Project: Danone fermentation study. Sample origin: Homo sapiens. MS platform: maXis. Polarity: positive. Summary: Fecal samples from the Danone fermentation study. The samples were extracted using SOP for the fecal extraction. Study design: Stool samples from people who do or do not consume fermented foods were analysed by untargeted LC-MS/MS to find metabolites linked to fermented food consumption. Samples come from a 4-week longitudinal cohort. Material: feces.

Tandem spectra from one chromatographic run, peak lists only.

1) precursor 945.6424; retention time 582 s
m/z 117.0909 intensidad 4
m/z 226.9493 intensidad 6
m/z 331.2315 intensidad 4
m/z 621.4148 intensidad 4
m/z 737.4967 intensidad 4
m/z 922.6362 intensidad 5
m/z 923.1359 intensidad 8
m/z 943.1703 intensidad 4
m/z 943.6625 intensidad 6
m/z 945.6417 intensidad 100

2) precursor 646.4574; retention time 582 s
m/z 99.0806 intensidad 71
m/z 215.1450 intensidad 80
m/z 247.8325 intensidad 93
m/z 305.8719 intensidad 83
m/z 337.1011 intensidad 90
m/z 389.2492 intensidad 100
m/z 467.3027 intensidad 63
m/z 505.3304 intensidad 91
m/z 621.4072 intensidad 97
m/z 646.4534 intensidad 68

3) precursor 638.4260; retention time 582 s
m/z 158.9644 intensidad 8
m/z 215.1481 intensidad 8
m/z 226.9513 intensidad 27
m/z 244.1637 intensidad 6
m/z 247.8270 intensidad 11
m/z 438.2903 intensidad 9
m/z 447.2884 intensidad 7
m/z 496.3267 intensidad 5
m/z 554.3764 intensidad 6
m/z 638.4262 intensidad 100

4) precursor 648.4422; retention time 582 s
m/z 99.0805 intensidad 1
m/z 117.0912 intensidad 1
m/z 247.8341 intensidad 1
m/z 267.1787 intensidad 1
m/z 337.1043 intensidad 2
m/z 447.2939 intensidad 1
m/z 563.3775 intensidad 1
m/z 621.4230 intensidad 1
m/z 646.4531 intensidad 1
m/z 648.4420 intensidad 100

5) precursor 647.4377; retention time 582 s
m/z 117.0906 intensidad 5
m/z 215.1427 intensidad 6
m/z 247.8290 intensidad 5
m/z 337.1040 intensidad 9
m/z 387.2337 intensidad 5
m/z 447.2914 intensidad 6
m/z 505.3295 intensidad 6
m/z 621.4199 intensidad 8
m/z 628.7663 intensidad 7
m/z 647.4362 intensidad 100

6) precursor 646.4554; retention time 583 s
m/z 186.1233 intensidad 67
m/z 267.1777 intensidad 48
m/z 325.2179 intensidad 69
m/z 337.1060 intensidad 80
m/z 387.2374 intensidad 48
m/z 447.2942 intensidad 76
m/z 525.3484 intensidad 48
m/z 563.3685 intensidad 62
m/z 621.4135 intensidad 100
m/z 646.4572 intensidad 77

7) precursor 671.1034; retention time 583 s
m/z 226.9500 intensidad 8
m/z 647.4369 intensidad 16
m/z 647.7694 intensidad 13
m/z 648.1080 intensidad 69
m/z 648.4419 intensidad 100
m/z 648.7771 intensidad 62
m/z 649.1114 intensidad 24
m/z 649.4500 intensidad 9
m/z 667.7980 intensidad 4
m/z 669.4276 intensidad 17

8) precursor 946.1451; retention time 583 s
m/z 175.1343 intensidad 4
m/z 226.9519 intensidad 8
m/z 389.2417 intensidad 4
m/z 621.4190 intensidad 4
m/z 922.6401 intensidad 11
m/z 923.1419 intensidad 10
m/z 923.6497 intensidad 9
m/z 943.6629 intensidad 4
m/z 944.6356 intensidad 4
m/z 946.1447 intensidad 100

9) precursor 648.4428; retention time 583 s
m/z 267.1771 intensidad 1
m/z 305.8744 intensidad 1
m/z 337.1046 intensidad 1
m/z 447.2932 intensidad 1
m/z 505.3315 intensidad 1
m/z 563.3808 intensidad 1
m/z 621.4255 intensidad 1
m/z 646.4604 intensidad 1
m/z 646.7938 intensidad 1
m/z 648.4428 intensidad 100

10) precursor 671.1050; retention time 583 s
m/z 158.9636 intensidad 3
m/z 226.9518 intensidad 5
m/z 647.4360 intensidad 12
m/z 647.7724 intensidad 10
m/z 648.1072 intensidad 86
m/z 648.4443 intensidad 100
m/z 648.7783 intensidad 66
m/z 649.1119 intensidad 24
m/z 649.4438 intensidad 13
m/z 669.4324 intensidad 18

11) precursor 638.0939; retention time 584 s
m/z 158.9634 intensidad 8
m/z 226.9505 intensidad 19
m/z 244.1653 intensidad 6
m/z 247.8291 intensidad 7
m/z 362.9256 intensidad 9
m/z 380.2449 intensidad 12
m/z 438.2934 intensidad 9
m/z 447.2908 intensidad 10
m/z 467.3130 intensidad 9
m/z 638.0942 intensidad 100

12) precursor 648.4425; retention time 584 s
m/z 117.0911 intensidad 1
m/z 186.1268 intensidad 1
m/z 247.8295 intensidad 1
m/z 267.1797 intensidad 1
m/z 337.1028 intensidad 1
m/z 447.2905 intensidad 1
m/z 621.4158 intensidad 1
m/z 646.4560 intensidad 1
m/z 646.7954 intensidad 1
m/z 648.4434 intensidad 100

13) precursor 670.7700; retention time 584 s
m/z 226.9487 intensidad 4
m/z 647.4359 intensidad 6
m/z 647.7735 intensidad 9
m/z 648.1078 intensidad 92
m/z 648.4423 intensidad 100
m/z 648.6842 intensidad 2
m/z 648.7787 intensidad 45
m/z 649.1118 intensidad 26
m/z 649.4481 intensidad 12
m/z 667.4438 intensidad 3

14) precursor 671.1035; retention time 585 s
m/z 226.9531 intensidad 3
m/z 647.4378 intensidad 8
m/z 647.7660 intensidad 8
m/z 648.0041 intensidad 3
m/z 648.1095 intensidad 99
m/z 648.4430 intensidad 100
m/z 648.7754 intensidad 77
m/z 649.1125 intensidad 32
m/z 649.4467 intensidad 13
m/z 669.4230 intensidad 11

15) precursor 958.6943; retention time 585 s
m/z 226.9498 intensidad 26
m/z 447.2926 intensidad 28
m/z 505.3325 intensidad 28
m/z 563.3787 intensidad 31
m/z 679.4604 intensidad 20
m/z 737.5038 intensidad 23
m/z 738.5004 intensidad 23
m/z 795.5367 intensidad 27
m/z 853.5756 intensidad 24
m/z 958.6862 intensidad 100

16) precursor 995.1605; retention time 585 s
m/z 226.9505 intensidad 9
m/z 959.6605 intensidad 7
m/z 960.1568 intensidad 5
m/z 960.6673 intensidad 100
m/z 961.1669 intensidad 86
m/z 961.6685 intensidad 52
m/z 962.1722 intensidad 19
m/z 962.6765 intensidad 7
m/z 963.1730 intensidad 4
m/z 995.1613 intensidad 5

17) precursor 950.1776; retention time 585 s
m/z 226.9495 intensidad 12
m/z 244.1657 intensidad 13
m/z 273.1877 intensidad 13
m/z 563.3727 intensidad 14
m/z 737.5020 intensidad 11
m/z 945.6490 intensidad 51
m/z 946.1477 intensidad 100
m/z 946.6432 intensidad 75
m/z 947.1436 intensidad 30
m/z 947.6404 intensidad 13

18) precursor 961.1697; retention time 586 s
m/z 447.2888 intensidad 1
m/z 505.3365 intensidad 1
m/z 621.4159 intensidad 1
m/z 679.4556 intensidad 1
m/z 853.5862 intensidad 1
m/z 958.1906 intensidad 3
m/z 958.6899 intensidad 3
m/z 959.1920 intensidad 2
m/z 959.6556 intensidad 5
m/z 961.1686 intensidad 100

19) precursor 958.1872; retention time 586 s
m/z 226.9516 intensidad 21
m/z 389.2538 intensidad 19
m/z 447.2915 intensidad 19
m/z 505.3330 intensidad 20
m/z 563.3730 intensidad 28
m/z 621.4208 intensidad 37
m/z 679.4642 intensidad 39
m/z 737.5002 intensidad 30
m/z 795.5463 intensidad 25
m/z 958.1893 intensidad 100

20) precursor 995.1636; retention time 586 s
m/z 226.9524 intensidad 8
m/z 959.6503 intensidad 7
m/z 960.1462 intensidad 6
m/z 960.6661 intensidad 93
m/z 961.1685 intensidad 100
m/z 961.6708 intensidad 48
m/z 962.1746 intensidad 16
m/z 962.6710 intensidad 12
m/z 963.1628 intensidad 4
m/z 995.1600 intensidad 4

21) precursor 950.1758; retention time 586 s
m/z 117.0895 intensidad 15
m/z 244.1630 intensidad 12
m/z 302.2082 intensidad 12
m/z 563.3764 intensidad 11
m/z 679.4634 intensidad 16
m/z 945.6420 intensidad 37
m/z 946.1440 intensidad 100
m/z 946.6445 intensidad 54
m/z 947.1554 intensidad 24
m/z 947.6476 intensidad 12

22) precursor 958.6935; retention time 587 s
m/z 226.9501 intensidad 11
m/z 505.3393 intensidad 12
m/z 563.3792 intensidad 15
m/z 621.4186 intensidad 11
m/z 677.4430 intensidad 8
m/z 679.4606 intensidad 12
m/z 737.5035 intensidad 13
m/z 795.5463 intensidad 14
m/z 957.1633 intensidad 9
m/z 958.6921 intensidad 100

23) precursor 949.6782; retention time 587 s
m/z 117.0899 intensidad 12
m/z 175.1370 intensidad 12
m/z 226.9494 intensidad 13
m/z 505.3374 intensidad 13
m/z 563.3792 intensidad 12
m/z 621.4219 intensidad 12
m/z 945.6436 intensidad 78
m/z 946.1470 intensidad 100
m/z 946.6455 intensidad 54
m/z 947.1517 intensidad 29

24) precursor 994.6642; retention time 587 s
m/z 226.9510 intensidad 9
m/z 959.6393 intensidad 9
m/z 960.1486 intensidad 7
m/z 960.6672 intensidad 100
m/z 961.1733 intensidad 97
m/z 961.6736 intensidad 60
m/z 962.1730 intensidad 25
m/z 962.6788 intensidad 8
m/z 990.1912 intensidad 4
m/z 994.6674 intensidad 6

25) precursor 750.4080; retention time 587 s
m/z 226.9496 intensidad 9
m/z 648.4349 intensidad 6
m/z 693.3541 intensidad 16
m/z 695.3456 intensidad 6
m/z 709.2914 intensidad 6
m/z 709.3841 intensidad 100
m/z 710.3849 intensidad 51
m/z 711.3857 intensidad 67
m/z 712.3831 intensidad 25
m/z 747.4901 intensidad 7

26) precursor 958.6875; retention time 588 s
m/z 117.0902 intensidad 11
m/z 226.9516 intensidad 13
m/z 447.2938 intensidad 11
m/z 621.4244 intensidad 20
m/z 679.4660 intensidad 16
m/z 737.5084 intensidad 20
m/z 795.5405 intensidad 12
m/z 937.1378 intensidad 10
m/z 957.1730 intensidad 14
m/z 958.6934 intensidad 100

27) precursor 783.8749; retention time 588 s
m/z 99.0797 intensidad 2
m/z 226.9512 intensidad 4
m/z 430.9130 intensidad 2
m/z 648.4385 intensidad 2
m/z 737.4928 intensidad 2
m/z 780.4441 intensidad 2
m/z 781.5315 intensidad 2
m/z 781.9093 intensidad 2
m/z 782.2322 intensidad 5
m/z 783.8749 intensidad 100

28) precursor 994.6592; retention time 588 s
m/z 226.9523 intensidad 8
m/z 430.9122 intensidad 4
m/z 959.6461 intensidad 9
m/z 960.1505 intensidad 11
m/z 960.6671 intensidad 85
m/z 961.1692 intensidad 100
m/z 961.6702 intensidad 51
m/z 962.1748 intensidad 20
m/z 962.6819 intensidad 7
m/z 990.6973 intensidad 3

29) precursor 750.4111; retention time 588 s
m/z 226.9503 intensidad 6
m/z 648.1129 intensidad 6
m/z 693.3620 intensidad 13
m/z 709.3829 intensidad 100
m/z 710.3846 intensidad 32
m/z 711.3806 intensidad 41
m/z 712.3925 intensidad 12
m/z 713.3906 intensidad 5
m/z 747.5795 intensidad 5
m/z 748.4852 intensidad 5

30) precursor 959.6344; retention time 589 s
m/z 563.3724 intensidad 6
m/z 621.4186 intensidad 7
m/z 679.4595 intensidad 8
m/z 853.5856 intensidad 8
m/z 936.6473 intensidad 5
m/z 937.1407 intensidad 7
m/z 937.6367 intensidad 5
m/z 957.1682 intensidad 8
m/z 957.6628 intensidad 7
m/z 959.6385 intensidad 100

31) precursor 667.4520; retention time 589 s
m/z 158.9623 intensidad 7
m/z 226.9514 intensidad 14
m/z 362.9251 intensidad 6
m/z 648.1078 intensidad 100
m/z 648.4434 intensidad 91
m/z 648.7762 intensidad 57
m/z 649.1136 intensidad 17
m/z 649.4501 intensidad 7
m/z 664.4567 intensidad 3
m/z 667.4512 intensidad 27

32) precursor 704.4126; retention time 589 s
m/z 158.9630 intensidad 24
m/z 226.9498 intensidad 54
m/z 430.9156 intensidad 31
m/z 498.8951 intensidad 15
m/z 648.1074 intensidad 100
m/z 648.4388 intensidad 100
m/z 648.7773 intensidad 60
m/z 649.1034 intensidad 16
m/z 649.4413 intensidad 12
m/z 701.1285 intensidad 12

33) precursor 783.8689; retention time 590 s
m/z 158.9632 intensidad 3
m/z 226.9509 intensidad 2
m/z 306.2166 intensidad 3
m/z 409.2603 intensidad 2
m/z 679.4478 intensidad 2
m/z 737.4922 intensidad 3
m/z 780.5295 intensidad 2
m/z 781.8710 intensidad 4
m/z 782.2169 intensidad 5
m/z 783.8732 intensidad 100

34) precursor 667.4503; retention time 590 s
m/z 226.9513 intensidad 22
m/z 362.9247 intensidad 9
m/z 647.7488 intensidad 5
m/z 648.1071 intensidad 100
m/z 648.3583 intensidad 5
m/z 648.4423 intensidad 87
m/z 648.7744 intensidad 56
m/z 649.1096 intensidad 11
m/z 649.4409 intensidad 7
m/z 667.4515 intensidad 43

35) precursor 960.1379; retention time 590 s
m/z 226.9526 intensidad 6
m/z 737.4994 intensidad 5
m/z 795.5446 intensidad 5
m/z 936.6360 intensidad 7
m/z 937.1432 intensidad 7
m/z 937.6446 intensidad 6
m/z 957.1515 intensidad 6
m/z 957.6671 intensidad 8
m/z 958.1892 intensidad 23
m/z 960.1435 intensidad 100

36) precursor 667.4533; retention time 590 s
m/z 158.9626 intensidad 7
m/z 226.9516 intensidad 16
m/z 362.9225 intensidad 5
m/z 430.9086 intensidad 6
m/z 647.4120 intensidad 6
m/z 648.1089 intensidad 100
m/z 648.4435 intensidad 83
m/z 648.7766 intensidad 46
m/z 649.1141 intensidad 25
m/z 667.4541 intensidad 54

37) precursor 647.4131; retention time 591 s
m/z 117.0905 intensidad 56
m/z 267.1778 intensidad 69
m/z 331.2080 intensidad 72
m/z 337.1040 intensidad 88
m/z 389.2449 intensidad 58
m/z 447.2933 intensidad 84
m/z 467.3070 intensidad 61
m/z 505.3365 intensidad 70
m/z 563.3792 intensidad 81
m/z 621.4174 intensidad 100

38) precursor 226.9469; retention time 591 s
m/z 90.9765 intensidad 100
m/z 144.1167 intensidad 2
m/z 158.9637 intensidad 37
m/z 161.9644 intensidad 2

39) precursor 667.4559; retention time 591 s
m/z 158.9650 intensidad 5
m/z 226.9522 intensidad 20
m/z 362.9239 intensidad 10
m/z 647.7607 intensidad 6
m/z 648.1089 intensidad 77
m/z 648.4432 intensidad 70
m/z 648.7781 intensidad 41
m/z 649.1115 intensidad 16
m/z 649.4451 intensidad 5
m/z 667.4563 intensidad 100

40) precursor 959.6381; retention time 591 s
m/z 87.0417 intensidad 3
m/z 226.9509 intensidad 6
m/z 389.2502 intensidad 3
m/z 679.4708 intensidad 4
m/z 737.5086 intensidad 4
m/z 936.6422 intensidad 11
m/z 937.1422 intensidad 8
m/z 937.6413 intensidad 7
m/z 957.6602 intensidad 5
m/z 959.6457 intensidad 100

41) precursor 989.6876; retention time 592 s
m/z 158.9643 intensidad 6
m/z 226.9541 intensidad 6
m/z 959.6376 intensidad 20
m/z 960.1492 intensidad 18
m/z 960.6647 intensidad 60
m/z 961.1727 intensidad 54
m/z 961.6660 intensidad 33
m/z 962.1779 intensidad 8
m/z 987.2087 intensidad 5
m/z 989.6871 intensidad 100

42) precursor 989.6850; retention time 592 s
m/z 158.9634 intensidad 3
m/z 226.9538 intensidad 11
m/z 362.9231 intensidad 5
m/z 938.1402 intensidad 2
m/z 959.6469 intensidad 10
m/z 960.1420 intensidad 13
m/z 960.6641 intensidad 39
m/z 961.1730 intensidad 28
m/z 961.6703 intensidad 14
m/z 989.6866 intensidad 100

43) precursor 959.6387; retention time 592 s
m/z 226.9505 intensidad 7
m/z 621.4132 intensidad 6
m/z 936.6453 intensidad 6
m/z 937.1436 intensidad 9
m/z 937.6478 intensidad 7
m/z 938.1362 intensidad 3
m/z 957.1697 intensidad 4
m/z 957.6635 intensidad 10
m/z 957.9947 intensidad 4
m/z 959.6420 intensidad 100

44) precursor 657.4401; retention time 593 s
m/z 184.8873 intensidad 9
m/z 216.9253 intensidad 7
m/z 226.9530 intensidad 8
m/z 438.2928 intensidad 6
m/z 438.7906 intensidad 5
m/z 466.3055 intensidad 6
m/z 653.7726 intensidad 7
m/z 654.4308 intensidad 6
m/z 655.8008 intensidad 6
m/z 657.4448 intensidad 100

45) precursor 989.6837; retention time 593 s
m/z 226.9498 intensidad 8
m/z 738.4984 intensidad 2
m/z 959.6376 intensidad 6
m/z 960.1443 intensidad 6
m/z 960.6627 intensidad 16
m/z 961.1656 intensidad 11
m/z 961.6633 intensidad 7
m/z 987.2169 intensidad 2
m/z 987.7135 intensidad 4
m/z 989.6888 intensidad 100

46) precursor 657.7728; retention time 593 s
m/z 216.9234 intensidad 8
m/z 226.9587 intensidad 8
m/z 247.1561 intensidad 7
m/z 429.2842 intensidad 6
m/z 438.2845 intensidad 6
m/z 496.3264 intensidad 6
m/z 640.4361 intensidad 5
m/z 654.4274 intensidad 6
m/z 654.9481 intensidad 6
m/z 657.7744 intensidad 100

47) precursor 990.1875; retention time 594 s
m/z 226.9500 intensidad 4
m/z 959.6429 intensidad 4
m/z 960.1344 intensidad 4
m/z 960.6555 intensidad 11
m/z 961.1663 intensidad 9
m/z 961.6642 intensidad 5
m/z 987.2161 intensidad 3
m/z 987.7236 intensidad 4
m/z 988.6779 intensidad 35
m/z 990.1897 intensidad 100

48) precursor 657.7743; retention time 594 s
m/z 87.0450 intensidad 4
m/z 117.0892 intensidad 4
m/z 216.9205 intensidad 5
m/z 247.8301 intensidad 10
m/z 267.1753 intensidad 3
m/z 325.2145 intensidad 4
m/z 379.2312 intensidad 6
m/z 409.2689 intensidad 4
m/z 655.4428 intensidad 4
m/z 657.7753 intensidad 100

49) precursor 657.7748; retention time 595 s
m/z 117.0889 intensidad 3
m/z 215.1498 intensidad 4
m/z 226.9521 intensidad 8
m/z 267.1769 intensidad 4
m/z 313.1998 intensidad 3
m/z 447.2917 intensidad 5
m/z 466.2952 intensidad 3
m/z 603.4119 intensidad 4
m/z 656.1213 intensidad 4
m/z 657.7755 intensidad 100

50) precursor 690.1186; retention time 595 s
m/z 226.9484 intensidad 9
m/z 666.7862 intensidad 16
m/z 667.1153 intensidad 24
m/z 667.4573 intensidad 72
m/z 667.7930 intensidad 100
m/z 668.1249 intensidad 75
m/z 668.4598 intensidad 22
m/z 668.7929 intensidad 8
m/z 686.4420 intensidad 10
m/z 687.1210 intensidad 9

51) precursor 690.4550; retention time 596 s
m/z 226.9516 intensidad 4
m/z 666.7812 intensidad 17
m/z 667.1234 intensidad 16
m/z 667.4570 intensidad 100
m/z 667.7195 intensidad 6
m/z 667.7927 intensidad 93
m/z 668.1252 intensidad 69
m/z 668.4655 intensidad 32
m/z 668.7974 intensidad 8
m/z 690.4559 intensidad 4

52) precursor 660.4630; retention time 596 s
m/z 117.0913 intensidad 6
m/z 186.1244 intensidad 6
m/z 267.1764 intensidad 6
m/z 438.2950 intensidad 9
m/z 447.2948 intensidad 7
m/z 657.4408 intensidad 88
m/z 657.7762 intensidad 100
m/z 658.1114 intensidad 55
m/z 658.4484 intensidad 20
m/z 658.7767 intensidad 9

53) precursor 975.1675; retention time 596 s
m/z 158.9642 intensidad 5
m/z 226.9518 intensidad 22
m/z 273.1888 intensidad 5
m/z 430.9102 intensidad 7
m/z 951.6663 intensidad 7
m/z 952.1608 intensidad 6
m/z 952.6595 intensidad 5
m/z 972.6870 intensidad 6
m/z 973.6674 intensidad 6
m/z 975.1678 intensidad 100

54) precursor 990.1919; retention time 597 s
m/z 226.9502 intensidad 2
m/z 621.4299 intensidad 1
m/z 679.4640 intensidad 1
m/z 853.5715 intensidad 1
m/z 987.2012 intensidad 2
m/z 987.7185 intensidad 3
m/z 988.2198 intensidad 2
m/z 988.5885 intensidad 1
m/z 988.6774 intensidad 13
m/z 990.1924 intensidad 100

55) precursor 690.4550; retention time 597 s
m/z 226.9512 intensidad 6
m/z 666.7879 intensidad 15
m/z 667.1215 intensidad 8
m/z 667.4575 intensidad 84
m/z 667.7913 intensidad 100
m/z 668.1261 intensidad 59
m/z 668.4619 intensidad 28
m/z 668.7936 intensidad 11
m/z 669.1395 intensidad 3
m/z 687.4678 intensidad 4

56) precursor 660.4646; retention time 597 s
m/z 117.0912 intensidad 11
m/z 215.1458 intensidad 6
m/z 247.8392 intensidad 8
m/z 267.1762 intensidad 14
m/z 447.2899 intensidad 9
m/z 657.4429 intensidad 100
m/z 657.7770 intensidad 94
m/z 658.1133 intensidad 57
m/z 658.4457 intensidad 32
m/z 658.7740 intensidad 9

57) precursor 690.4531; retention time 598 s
m/z 226.9504 intensidad 3
m/z 666.7880 intensidad 10
m/z 667.1170 intensidad 10
m/z 667.3186 intensidad 3
m/z 667.4564 intensidad 92
m/z 667.7900 intensidad 100
m/z 668.1260 intensidad 64
m/z 668.4628 intensidad 29
m/z 668.7953 intensidad 11
m/z 669.1464 intensidad 3

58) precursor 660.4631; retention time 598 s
m/z 117.0898 intensidad 13
m/z 247.8271 intensidad 13
m/z 273.1881 intensidad 12
m/z 380.2435 intensidad 11
m/z 409.2677 intensidad 18
m/z 438.2907 intensidad 12
m/z 657.4394 intensidad 97
m/z 657.7729 intensidad 94
m/z 658.1088 intensidad 100
m/z 658.4437 intensidad 30

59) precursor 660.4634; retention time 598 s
m/z 117.0900 intensidad 17
m/z 247.8283 intensidad 13
m/z 409.2675 intensidad 15
m/z 438.2887 intensidad 16
m/z 447.2908 intensidad 11
m/z 657.4418 intensidad 78
m/z 657.7768 intensidad 100
m/z 658.1118 intensidad 57
m/z 658.4479 intensidad 30
m/z 658.7806 intensidad 15

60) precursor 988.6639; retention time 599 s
m/z 226.9536 intensidad 5
m/z 313.1989 intensidad 5
m/z 389.2513 intensidad 9
m/z 621.4204 intensidad 8
m/z 679.4579 intensidad 7
m/z 737.5117 intensidad 5
m/z 795.5401 intensidad 7
m/z 853.5912 intensidad 6
m/z 965.6699 intensidad 6
m/z 988.6724 intensidad 100
